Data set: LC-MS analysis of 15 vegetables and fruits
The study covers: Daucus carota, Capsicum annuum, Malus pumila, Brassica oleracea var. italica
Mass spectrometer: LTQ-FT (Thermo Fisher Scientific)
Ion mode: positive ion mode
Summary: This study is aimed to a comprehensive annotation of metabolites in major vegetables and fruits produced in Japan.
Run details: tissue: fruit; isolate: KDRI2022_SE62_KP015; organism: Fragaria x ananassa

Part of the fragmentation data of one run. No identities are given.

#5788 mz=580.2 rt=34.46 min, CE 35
Peak m/z: 247.1,259.1,271.0,275.0,289.0,290.0,291.1,292.1,301.0,303.1,409.1,410.1,411.2,427.0,428.1,439.1,453.1,561.1
norm. int.: 24,6,10,9,22,3,49,5,19,9,60,12,12,100,20,4,5,6

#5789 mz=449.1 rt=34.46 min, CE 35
Peak m/z: 287.1,288.1
norm. int.: 54,100

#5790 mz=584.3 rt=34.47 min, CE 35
Peak m/z: 175.1,177.1,179.0,189.0,203.0,207.0,219.0,221.0,285.2,287.2,299.2,311.1,313.2,325.3,331.2,341.0,343.3,345.2
norm. int.: 5,23,5,11,6,19,7,14,5,13,3,16,24,3,100,4,19,3

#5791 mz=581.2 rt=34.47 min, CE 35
Peak m/z: 247.1,248.1,289.1,290.1,291.1,292.1,301.0,302.1,303.1,304.2,409.3,410.2,411.2,412.2,427.1,428.1,429.2,562.1
norm. int.: 17,14,14,16,33,27,12,14,9,9,27,58,20,13,41,100,25,8

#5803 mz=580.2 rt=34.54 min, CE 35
Peak m/z: 247.0,259.0,271.0,275.2,289.0,291.0,301.0,303.2,409.1,410.1,411.2,421.1,427.0,428.1,435.2,439.1,453.1,561.0
norm. int.: 22,6,9,7,23,47,18,8,58,9,11,3,100,14,4,4,5,6

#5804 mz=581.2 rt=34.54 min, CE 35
Peak m/z: 247.0,248.1,289.1,290.1,291.1,292.1,293.2,301.1,302.0,303.1,409.1,410.1,411.1,412.2,427.0,428.1,429.1,562.1
norm. int.: 24,16,16,19,38,36,10,15,13,11,24,60,29,11,45,100,37,12

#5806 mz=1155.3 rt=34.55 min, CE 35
Peak m/z: 451.1,535.3,558.8,577.0,578.6,579.3,665.3,678.9,712.8,864.9,866.1,867.2,879.1,975.5,987.0,992.4,1002.3,1136.2
norm. int.: 42,26,26,100,62,21,28,22,22,40,24,91,21,23,38,34,24,52

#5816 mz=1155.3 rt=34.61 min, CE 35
Peak m/z: 397.3,407.2,409.3,427.0,451.2,517.3,535.2,577.0,579.0,690.1,744.5,865.2,866.5,867.1,975.2,985.2,1002.3,1003.1
norm. int.: 17,16,33,27,18,20,24,100,94,19,17,41,28,61,19,63,21,65

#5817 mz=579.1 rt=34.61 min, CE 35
Peak m/z: 247.1,248.1,271.2,289.0,290.0,291.1,292.1,301.1,302.0,303.1,409.1,410.1,411.1,412.2,427.0,428.1,429.1,562.1
norm. int.: 18,14,7,14,16,34,26,15,16,7,25,56,23,14,40,100,27,10

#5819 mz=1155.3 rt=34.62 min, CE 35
Peak m/z: 407.2,409.3,425.2,517.2,535.2,577.0,579.1,697.1,713.1,715.0,865.0,866.9,909.0,985.2,986.2,987.3,1002.6,1003.3
norm. int.: 12,19,14,9,20,85,68,18,17,9,24,100,10,49,9,10,10,30

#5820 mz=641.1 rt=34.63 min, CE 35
Peak m/z: 303.1,465.1,479.1
norm. int.: 87,100,6

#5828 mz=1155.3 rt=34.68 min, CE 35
Peak m/z: 409.1,421.5,529.3,535.2,577.0,579.2,587.0,685.2,695.2,697.4,715.4,823.1,865.1,867.0,909.0,985.0,1003.1,1137.2
norm. int.: 46,13,16,18,85,100,11,11,18,17,15,10,17,96,13,39,48,16

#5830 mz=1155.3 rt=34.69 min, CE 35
Peak m/z: 407.2,409.2,425.1,535.1,559.1,577.0,578.4,579.3,695.1,697.2,713.2,715.2,864.9,866.4,867.2,985.2,1003.1,1004.1
norm. int.: 9,14,8,14,11,64,12,35,10,11,11,12,19,13,100,19,47,14

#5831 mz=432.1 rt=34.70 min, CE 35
Peak m/z: 137.9,216.1,224.2,264.1,270.1,282.1,300.1,396.2,414.1
norm. int.: 34,3,4,20,37,6,68,12,100

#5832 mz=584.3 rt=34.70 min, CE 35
Peak m/z: 189.0,207.0,208.1,215.2,219.1,273.2,287.1,291.2,293.1,309.0,311.1,313.1,314.2,323.0,331.0,332.1,343.1,344.2
norm. int.: 16,53,6,4,3,6,10,11,4,4,6,20,4,4,100,19,15,7

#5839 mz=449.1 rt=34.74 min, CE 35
Peak m/z: 287.1
norm. int.: 100

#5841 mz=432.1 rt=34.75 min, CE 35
Peak m/z: 137.9,179.9,264.1,270.1,282.2,300.0,369.1,396.0,414.1
norm. int.: 27,3,11,32,7,54,4,23,100

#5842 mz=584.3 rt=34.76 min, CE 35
Peak m/z: 179.0,189.1,207.0,208.0,273.2,275.1,287.2,291.1,311.1,313.2,314.3,323.2,331.1,332.1,343.1,344.1,422.2,457.2
norm. int.: 5,23,54,8,8,5,9,12,7,25,4,5,100,22,21,7,5,4

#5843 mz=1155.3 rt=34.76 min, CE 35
Peak m/z: 409.3,425.2,535.1,577.1,579.1,695.2,697.0,715.0,741.0,823.3,865.0,866.4,867.1,878.7,909.4,985.3,1003.0,1137.9
norm. int.: 18,13,15,81,55,17,27,18,15,36,54,45,100,13,13,33,18,23

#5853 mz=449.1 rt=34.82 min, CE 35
Peak m/z: 287.1
norm. int.: 100

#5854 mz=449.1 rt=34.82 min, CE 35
Peak m/z: 287.1,288.1
norm. int.: 53,100

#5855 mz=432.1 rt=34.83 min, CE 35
Peak m/z: 137.9,180.0,234.0,252.0,264.0,270.1,282.1,300.1,396.1,414.1
norm. int.: 33,4,3,3,16,31,6,60,18,100

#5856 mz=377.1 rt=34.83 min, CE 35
Peak m/z: 128.9,215.2,274.1,286.1,359.2
norm. int.: 100,4,3,7,6

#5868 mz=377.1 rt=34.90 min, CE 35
Peak m/z: 128.9,286.2
norm. int.: 100,3

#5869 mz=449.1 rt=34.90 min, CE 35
Peak m/z: 287.1
norm. int.: 100

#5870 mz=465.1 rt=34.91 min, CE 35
Peak m/z: 271.1,272.1,279.0,289.1,297.2,303.1,307.1,313.1,325.1,337.2,411.1,419.2,429.1,447.1
norm. int.: 26,5,4,4,4,16,4,6,42,4,9,3,23,100

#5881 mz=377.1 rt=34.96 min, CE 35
Peak m/z: 128.9
norm. int.: 100

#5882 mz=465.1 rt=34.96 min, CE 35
Peak m/z: 271.1,289.1,295.0,303.2,307.1,313.1,325.2,337.1,411.2,419.3,429.2,447.2
norm. int.: 26,3,5,14,4,7,40,4,6,3,20,100

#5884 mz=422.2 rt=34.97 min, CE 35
Peak m/z: 128.9,376.9
norm. int.: 11,100

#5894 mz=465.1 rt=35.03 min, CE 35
Peak m/z: 271.0,289.1,295.1,303.1,313.0,325.0,337.1,411.2,429.1,447.1
norm. int.: 25,4,5,19,7,39,7,6,25,100

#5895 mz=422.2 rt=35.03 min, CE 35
Peak m/z: 128.9,376.9
norm. int.: 10,100

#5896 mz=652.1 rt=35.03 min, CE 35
Peak m/z: 277.1,303.0,320.9,447.0,465.0,482.1,617.1,634.5,642.4
norm. int.: 35,19,14,100,19,4,23,10,4

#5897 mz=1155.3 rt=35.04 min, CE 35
Peak m/z: 391.2,407.1,517.4,535.3,577.1,579.1,710.9,713.0,715.0,736.9,739.6,741.2,757.1,823.3,867.0,985.2,1003.2,1028.8
norm. int.: 45,50,30,30,100,39,29,36,19,20,58,19,31,29,88,96,65,22

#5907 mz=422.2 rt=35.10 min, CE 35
Peak m/z: 129.0,377.0
norm. int.: 12,100

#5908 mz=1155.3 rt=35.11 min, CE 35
Peak m/z: 407.3,409.2,424.9,427.1,437.2,558.9,576.9,578.9,589.2,694.6,715.1,815.2,863.9,866.7,867.5,993.1,1002.9,1029.0
norm. int.: 49,54,38,44,45,35,100,56,33,58,35,30,31,81,34,47,70,34

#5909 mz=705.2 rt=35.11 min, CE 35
Peak m/z: 543.1
norm. int.: 100

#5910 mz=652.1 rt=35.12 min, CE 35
Peak m/z: 277.0,303.0,321.0,447.0,464.9,482.1,617.1,634.4,635.1
norm. int.: 35,18,16,100,24,3,22,11,4

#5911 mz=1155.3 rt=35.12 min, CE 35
Peak m/z: 409.2,451.1,559.1,577.1,579.2,621.2,697.1,713.0,715.0,741.0,859.0,864.9,866.9,868.1,985.3,986.3,1003.0,1137.3
norm. int.: 12,12,7,39,19,7,13,16,15,7,7,38,100,10,30,12,25,10

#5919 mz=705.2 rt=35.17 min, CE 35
Peak m/z: 543.2
norm. int.: 100

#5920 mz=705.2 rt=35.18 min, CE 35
Peak m/z: 543.2,544.2
norm. int.: 100,30

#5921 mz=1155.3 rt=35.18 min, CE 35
Peak m/z: 407.3,408.9,417.8,437.1,481.2,517.4,587.2,713.2,715.0,741.1,841.5,844.8,867.1,876.9,984.5,1003.1,1028.6,1137.2
norm. int.: 52,47,36,44,63,45,33,40,80,48,88,46,55,84,71,100,86,35

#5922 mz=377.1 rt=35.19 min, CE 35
Peak m/z: 128.9,129.9,215.1,216.0,234.1,247.1,252.1,276.1,300.1,310.5,333.0,354.9,360.1
norm. int.: 100,68,7,9,3,3,12,3,5,4,34,4,34

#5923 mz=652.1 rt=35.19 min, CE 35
Peak m/z: 277.0,303.0,320.3,320.9,447.0,464.3,465.1,482.2,617.0,634.7
norm. int.: 38,21,3,11,100,3,13,6,25,13

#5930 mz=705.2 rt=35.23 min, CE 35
Peak m/z: 543.2
norm. int.: 100

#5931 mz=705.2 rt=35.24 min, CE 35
Peak m/z: 543.2,544.3
norm. int.: 100,28

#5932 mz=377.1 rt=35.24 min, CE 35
Peak m/z: 128.9,130.0,215.1,252.1,287.9,318.1,332.4,333.0,350.1,360.2,369.1
norm. int.: 100,70,6,5,4,3,10,13,4,27,4

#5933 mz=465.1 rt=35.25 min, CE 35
Peak m/z: 271.1,272.0,303.0,304.2,313.0,325.0,326.1,412.2,429.3,430.1,447.2,448.1
norm. int.: 10,17,5,11,3,17,30,8,4,24,18,100

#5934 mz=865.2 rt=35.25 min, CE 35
Peak m/z: 541.2,703.1
norm. int.: 25,100

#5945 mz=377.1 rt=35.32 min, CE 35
Peak m/z: 129.0
norm. int.: 100

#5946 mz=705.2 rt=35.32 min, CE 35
Peak m/z: 543.2,544.2
norm. int.: 100,34

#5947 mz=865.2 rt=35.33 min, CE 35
Peak m/z: 541.2,703.1
norm. int.: 25,100

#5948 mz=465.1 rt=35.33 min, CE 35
Peak m/z: 271.1,272.1,273.1,290.1,303.0,304.2,314.0,325.1,326.1,338.0,412.1,429.1,430.2,447.2,448.1
norm. int.: 10,18,3,3,8,13,3,21,26,4,9,4,21,24,100

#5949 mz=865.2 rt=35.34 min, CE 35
Peak m/z: 541.2,542.2,703.2,704.2
norm. int.: 21,8,100,36

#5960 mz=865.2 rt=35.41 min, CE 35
Peak m/z: 541.1,703.1
norm. int.: 24,100

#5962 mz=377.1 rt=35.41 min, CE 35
Peak m/z: 128.9,215.2,358.3,359.2
norm. int.: 100,14,3,13

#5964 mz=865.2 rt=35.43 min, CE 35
Peak m/z: 541.2,542.2,703.2,704.2
norm. int.: 20,9,100,39

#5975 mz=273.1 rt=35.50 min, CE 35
Peak m/z: 106.9,118.9,123.0,139.0,146.8,151.0,231.0,243.0,245.2,254.1,255.1
norm. int.: 5,100,27,5,61,47,6,24,19,4,22

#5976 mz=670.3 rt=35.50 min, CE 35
Peak m/z: 189.1,191.0,203.0,207.1,215.1,229.1,233.1,257.0,275.2,287.2,297.1,311.2,313.2,331.1,343.2,379.1,421.2,626.2
norm. int.: 10,11,13,23,9,18,21,16,12,26,11,15,33,100,18,47,13,27

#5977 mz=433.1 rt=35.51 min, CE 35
Peak m/z: 271.0
norm. int.: 100

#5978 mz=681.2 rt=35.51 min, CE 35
Peak m/z: 271.1,433.1,475.2,519.1
norm. int.: 41,14,6,100
